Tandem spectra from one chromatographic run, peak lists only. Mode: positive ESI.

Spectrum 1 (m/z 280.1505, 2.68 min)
strong (>30%): 280.1511
medium (5-30%): 262.1429 257.1649 125.1358 277.9233 270.1176 198.1455 271.0103 267.0388 239.0189 156.0858 263.9098 278.1852
weak (<5%): 198.8981 237.0559

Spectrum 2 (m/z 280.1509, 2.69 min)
strong (>30%): 280.1517 198.1503
medium (5-30%): 248.1123 161.9443 167.0359 256.9450 182.0666 184.8913 159.9669 263.9066 140.9935 162.0025 196.1322 176.8998 250.9071 255.0366 239.1051 220.1218

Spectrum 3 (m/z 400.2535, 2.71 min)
strong (>30%): 400.2550 383.2315 133.0861
medium (5-30%): 385.2410 221.1394 384.2296 101.0595 190.1205 393.2276 177.1125 342.7795 239.1449 369.9148 240.2098 318.6976 383.3249 284.1788 233.1335

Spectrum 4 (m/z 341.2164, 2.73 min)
strong (>30%): 163.0745 256.9831 317.0706 318.0697 171.0290 298.8786 103.0740 115.0744 254.8333 280.1471 121.0204 312.1376 304.9442 258.2499 298.0509 133.0862 317.1663
medium (5-30%): 335.2284

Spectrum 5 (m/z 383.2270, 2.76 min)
strong (>30%): 145.0872 146.0960 189.1120 267.1559 133.0863 89.0603 177.1085 191.1253 357.1982 360.1273 90.0626 187.0983 221.1406 363.1745 359.2338 381.3388
medium (5-30%): 321.2048 331.2295

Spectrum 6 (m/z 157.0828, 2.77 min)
strong (>30%): 157.0823
medium (5-30%): 129.9832 139.9709 137.9905 84.0097 152.9869

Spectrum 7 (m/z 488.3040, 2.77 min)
strong (>30%): 488.3017 177.1116 471.2889 473.2549 89.0593
medium (5-30%): 203.0580 133.0856 103.0418 175.0932 145.0842 101.0587 474.2618 289.0659 131.0712 472.1890 460.4522 233.1331 383.2707

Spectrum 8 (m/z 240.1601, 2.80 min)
strong (>30%): 240.1617 124.0776 146.9687 211.0242 195.1256 115.9784 142.0814 180.1361 183.1761 223.2000 99.1145 181.0861 198.1559 223.0337
medium (5-30%): 215.2091

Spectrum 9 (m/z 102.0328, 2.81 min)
strong (>30%): 79.0169 88.0207 78.0725 97.0273

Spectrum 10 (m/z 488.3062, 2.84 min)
strong (>30%): 471.2818 488.3044 472.2812 177.1155 131.0687 385.1054 145.0828
medium (5-30%): 233.0721 266.1005 280.1647 297.1453 373.0681 189.1125 345.0319 449.2501 89.0615 258.9307 256.0278

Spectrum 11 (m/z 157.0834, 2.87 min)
strong (>30%): 157.0859
medium (5-30%): 138.0300 139.0362 148.0334 139.0901 147.0296 113.9617 129.0329 125.0045 139.1206 140.0954 139.1417
weak (<5%): 130.0670

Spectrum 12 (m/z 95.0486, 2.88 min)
strong (>30%): 95.0485
medium (5-30%): 95.0869 95.5178

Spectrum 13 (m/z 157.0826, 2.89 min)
strong (>30%): 157.0820
medium (5-30%): 133.0472 137.0252 125.0230 131.9762 134.0143 112.0513 113.9617 126.0514 115.0232

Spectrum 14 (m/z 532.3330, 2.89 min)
strong (>30%): 532.3367 515.2995 101.0585 145.0868 177.1097
medium (5-30%): 189.1081 134.0949 481.8928 133.0874 235.1192 235.1466 390.9364 251.1494 258.9915 427.2733 510.0210 519.6741 331.2074

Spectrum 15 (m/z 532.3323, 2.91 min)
strong (>30%): 532.3291
medium (5-30%): 515.3038 99.0495 189.1049 454.9361 484.2305 133.0908 518.3019 145.0822 208.9700 404.9871 441.2925 460.5243 411.2280 516.3037 177.1092 205.1112 221.1344

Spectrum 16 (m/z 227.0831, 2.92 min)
strong (>30%): 167.0520 176.0582 151.0354 185.0212 107.0271 168.0472 195.0312 210.1184 123.9467 186.1858 109.0623 121.0642 213.0449
medium (5-30%): 165.0123 177.0137 198.0832 209.9686 210.0348

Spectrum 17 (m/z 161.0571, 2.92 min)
strong (>30%): 161.0552 97.9687 144.0026 109.0706 115.9720
medium (5-30%): 142.9572 102.9692

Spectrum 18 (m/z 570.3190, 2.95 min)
strong (>30%): 570.3185 180.8776
medium (5-30%): 313.2101 319.9448 340.1569 389.1544 89.0579 531.5245 133.0909 87.0442 296.2007 259.1646 314.9929 333.3132 426.1281 335.3525 540.7584 567.3639

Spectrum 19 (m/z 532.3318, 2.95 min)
strong (>30%): 532.3320 145.0846 515.3093 471.2693 133.0863 177.1122
medium (5-30%): 101.0586 515.3873 87.0469 189.1133 222.1440 131.0742 89.0579 371.2354 244.9815 265.1759 291.9937 435.9096

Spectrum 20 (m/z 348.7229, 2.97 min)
strong (>30%): 89.0592 133.0836 177.1104 164.1017 289.1333 144.0717 326.1510 90.0625 166.0890
medium (5-30%): 102.0653 340.7018 178.1158 265.1613 201.1135 233.0722 168.1063 222.1408 318.2045

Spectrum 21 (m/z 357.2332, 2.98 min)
strong (>30%): 89.0574 133.0835 340.2097 166.0872 177.1113 309.2013 232.1565 155.0988 163.0745 349.2138 165.1092 257.9816 240.1205 337.1530 159.0805 189.0461 233.0692 122.0680

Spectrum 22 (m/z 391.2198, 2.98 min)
strong (>30%): 391.2206 359.1801
medium (5-30%): 309.2169 303.1105 196.0792 121.1000 95.0482 359.7084 321.1297 149.0341 357.1078 370.1820 370.6725 279.0944 251.0771 360.1874 168.0471 138.0978

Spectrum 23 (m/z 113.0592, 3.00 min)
strong (>30%): 95.0492 113.0571 88.0289 99.1342 96.0801
medium (5-30%): 110.0256
weak (<5%): 80.0167

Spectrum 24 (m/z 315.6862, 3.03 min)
strong (>30%): 89.0597 133.0832 166.0878 254.1451 111.0728 164.1007 258.9820 96.0334 293.1427 188.0975 307.1700 155.1161 251.0833 307.6790 233.0813 177.1130 90.0606 149.0607

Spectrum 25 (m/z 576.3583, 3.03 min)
strong (>30%): 576.3550 559.3351 133.0862
medium (5-30%): 145.0849 321.2009 441.2924 566.8094 562.3267 177.1086 342.2644 146.0903 90.0625 101.0611 189.1104 503.2197 531.5148 109.0705 415.1639

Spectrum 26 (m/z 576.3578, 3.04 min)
strong (>30%): 576.3599 559.3349 145.0839
medium (5-30%): 315.0985 427.2406 141.0548 545.0009 557.0077 556.0978 339.1967 362.9167 303.0483 447.8862 183.0012 393.1961 560.3316 277.1632 547.5239

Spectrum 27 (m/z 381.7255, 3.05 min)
strong (>30%): 89.0589 188.1007 373.2133 177.1101 133.0859 166.0904 373.7153 210.1144 362.2240 233.0672 362.7177 144.0768 209.0706
medium (5-30%): 363.2197 155.0942 240.1149 276.1663 358.3863

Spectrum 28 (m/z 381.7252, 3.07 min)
strong (>30%): 133.0874 210.1142 188.1023 166.0903 89.0594 232.1287 373.2123 362.7192 144.0764 373.7160 177.1099
medium (5-30%): 156.1604 157.1083 263.1643 102.0674 189.1214 263.1385 324.0900

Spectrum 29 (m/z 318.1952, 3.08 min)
strong (>30%): 89.0588 133.0860 102.0671 177.1122 155.0995
medium (5-30%): 80.0509 124.0804 199.1235 265.1624 164.1094 107.0779 296.1869 168.1030 111.0730 146.0903 245.0250 239.1450 243.1505

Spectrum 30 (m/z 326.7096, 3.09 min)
strong (>30%): 133.0853 177.1097 318.1921 80.0542 221.1387 188.0977 243.1587 195.1249 155.0941 117.0858
medium (5-30%): 102.0696 232.1256 124.0792 144.0774 186.1235 318.7056 89.0601 146.0905

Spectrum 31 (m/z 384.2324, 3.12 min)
strong (>30%): 133.0855 89.0594 177.1122 124.0833
medium (5-30%): 221.1380 155.1004 199.1247 102.0662 243.1515 164.1028 373.2473 144.0838 80.0542 90.0645 310.2478 382.2042 197.1052 351.7004

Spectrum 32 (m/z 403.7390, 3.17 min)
strong (>30%): 395.2275 133.0857 177.1115 89.0580 144.0757 188.1049 210.1166 395.7335
medium (5-30%): 166.0892 392.7475 393.2530 276.1541 384.2372 232.1298 155.1011 221.1406 265.1614 254.1433

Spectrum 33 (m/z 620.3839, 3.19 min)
strong (>30%): 620.3835 145.0847
medium (5-30%): 133.0845 605.3697 603.3619 177.1087 575.5377 423.0638 323.0208 328.2044 99.0433 221.1317 529.9809 175.0958 220.0923 330.9437 515.2969 334.9775

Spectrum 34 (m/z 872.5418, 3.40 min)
strong (>30%): 872.5439 133.0854 480.9600
medium (5-30%): 177.1088 266.1464 89.0569 227.9024 535.9061 485.8073 593.3293 858.8765 588.0098 330.1053 744.6715 855.5137 495.2870 857.5254 329.0046

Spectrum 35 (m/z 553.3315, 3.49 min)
strong (>30%): 133.0856 177.1148 89.0591 221.1374 131.0689
medium (5-30%): 550.3489 327.2076 145.0815 101.0576 258.1638 113.0363 108.0660 403.1931 289.2350 283.1745 416.2628 371.2277 474.2908

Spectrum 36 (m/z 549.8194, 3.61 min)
strong (>30%): 133.0856 177.1125 89.0585 232.1308 221.1352
medium (5-30%): 210.1171 188.1044 166.0892 178.1165 243.1507 134.0890 102.0691 254.1386 548.3101 199.1237 90.0656 538.3374 219.1230

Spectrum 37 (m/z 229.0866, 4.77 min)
strong (>30%): 229.0888 151.0413
medium (5-30%): 105.0334 196.1320 217.1527 112.0850 151.1065 111.0435 113.8642 119.8357 135.0843 180.0255 151.0674 149.0583
weak (<5%): 151.1285 210.8335

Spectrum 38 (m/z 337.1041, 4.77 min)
strong (>30%): 337.1011 177.1086 298.1264 309.1558 151.1530 269.0631 294.1272 255.0936 275.1495 121.1013 314.1322 331.1026 152.0930 291.1346 316.1898
medium (5-30%): 171.1382 252.9706 319.2976

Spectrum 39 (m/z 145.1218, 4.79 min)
strong (>30%): 145.1198 113.0362 125.9880 125.9197 122.0153 97.0648 140.0390 108.9149 131.9579 102.9671 121.9648

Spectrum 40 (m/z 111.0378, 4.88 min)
strong (>30%): 108.0163 79.0169 87.0033 88.0224 97.0275 99.0137 101.1335

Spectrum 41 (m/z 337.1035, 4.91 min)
strong (>30%): 337.1018 140.1449 149.0244 145.0996
medium (5-30%): 319.1414 114.0913 294.2296 151.0943 201.0853 275.1496 150.8965 179.0532 263.8548 321.0941 181.1235 190.9410 264.1552 157.9941

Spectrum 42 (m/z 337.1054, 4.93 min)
strong (>30%): 234.9305 271.1675 89.0692 317.2195 137.0090 140.9061 219.0466 318.0628 262.0754 335.2068 206.9032 239.0221 201.1841 310.2336 176.9791 280.8842 192.0195 300.9824

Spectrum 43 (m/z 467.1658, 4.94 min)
strong (>30%): 245.0822 246.0796 285.8403
medium (5-30%): 124.0928 261.1783 422.8431 420.9117 154.8044 360.2178 231.0584 302.9965 125.0802 215.1828 133.0840 272.9250 381.1058 372.8535 407.2429

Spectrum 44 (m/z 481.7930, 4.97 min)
strong (>30%): 157.1228 133.0862
medium (5-30%): 208.8121 245.0780 279.8224 207.7792 189.8549 340.8723 233.0724 177.1152 345.0176 103.0701 243.1646 124.0773 89.0617 146.0952 254.1375 260.9407

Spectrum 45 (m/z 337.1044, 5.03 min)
strong (>30%): 337.1014 303.2155 301.1719 261.1331 193.0510
medium (5-30%): 140.9957 159.0128 92.0563 253.1382 319.2834 171.1304 200.0745 301.6897 305.9692 334.1991

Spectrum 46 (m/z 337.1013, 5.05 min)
strong (>30%): 337.1050 114.0891 133.0174 194.9839 301.0753
medium (5-30%): 300.9684 82.9453 291.1074 310.0548 319.2811 185.9226 219.9712 239.1356

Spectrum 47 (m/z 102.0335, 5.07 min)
strong (>30%): 88.0230 84.9586
medium (5-30%): 97.0274 79.0168 98.0269

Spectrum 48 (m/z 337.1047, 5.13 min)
strong (>30%): 337.1014 273.0105 272.0948
medium (5-30%): 192.9297 223.1377 263.0419 151.1018 229.9930 313.1960 317.9105 273.8981 286.8765 294.9498 335.2178

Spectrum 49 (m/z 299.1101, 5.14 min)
strong (>30%): 299.1134 297.2392 257.2465 266.0912 165.0941
medium (5-30%): 151.1165 216.9480 240.0807 211.0561 89.0579 160.9870 259.1775 219.0584 257.1396
weak (<5%): 173.7857

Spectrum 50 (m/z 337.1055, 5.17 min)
strong (>30%): 337.1072 321.1799 306.8813 220.9249 251.0679 306.1365 331.2115 275.0971
medium (5-30%): 276.8739 246.0656 237.1021 315.1094 319.1169 251.2947 226.8323 219.9715 135.1145 295.2060

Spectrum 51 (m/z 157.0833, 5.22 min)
strong (>30%): 157.0832 134.0397 117.0943 133.0495
medium (5-30%): 136.0658 121.1035

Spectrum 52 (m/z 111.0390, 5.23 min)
strong (>30%): 79.0151 87.0042 88.0215 102.0352

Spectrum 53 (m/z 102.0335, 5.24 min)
strong (>30%): 88.0244 97.0293 79.0134 84.9562 80.8941

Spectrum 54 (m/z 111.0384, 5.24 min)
strong (>30%): 88.0215 87.0024 94.0411
medium (5-30%): 98.0171

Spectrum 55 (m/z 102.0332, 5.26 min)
strong (>30%): 88.0218 79.0161 84.9580 100.0309 89.0184
medium (5-30%): 89.0879

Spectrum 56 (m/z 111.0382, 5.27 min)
strong (>30%): 87.0018 99.0127 97.0246 88.0196
medium (5-30%): 100.0329 102.0271

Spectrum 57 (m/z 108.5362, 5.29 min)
strong (>30%): 98.5126 97.5119 97.0237
medium (5-30%): 96.0069 102.2281 98.3815 104.8069 103.2194 106.5174

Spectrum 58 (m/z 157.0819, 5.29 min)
strong (>30%): 157.0823
medium (5-30%): 115.0702 139.0737 141.0926 142.0837

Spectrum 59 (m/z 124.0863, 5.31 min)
strong (>30%): 100.0310 82.0243 102.0332
medium (5-30%): 124.0861 91.0254 88.0216

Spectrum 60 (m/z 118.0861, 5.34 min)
strong (>30%): 118.0860
medium (5-30%): 118.3951

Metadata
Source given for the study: Homo sapiens
Mass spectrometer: maXis
Run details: method: UPLC-Q-TOF maXis positive mode; material: personal beauty product
Dataset: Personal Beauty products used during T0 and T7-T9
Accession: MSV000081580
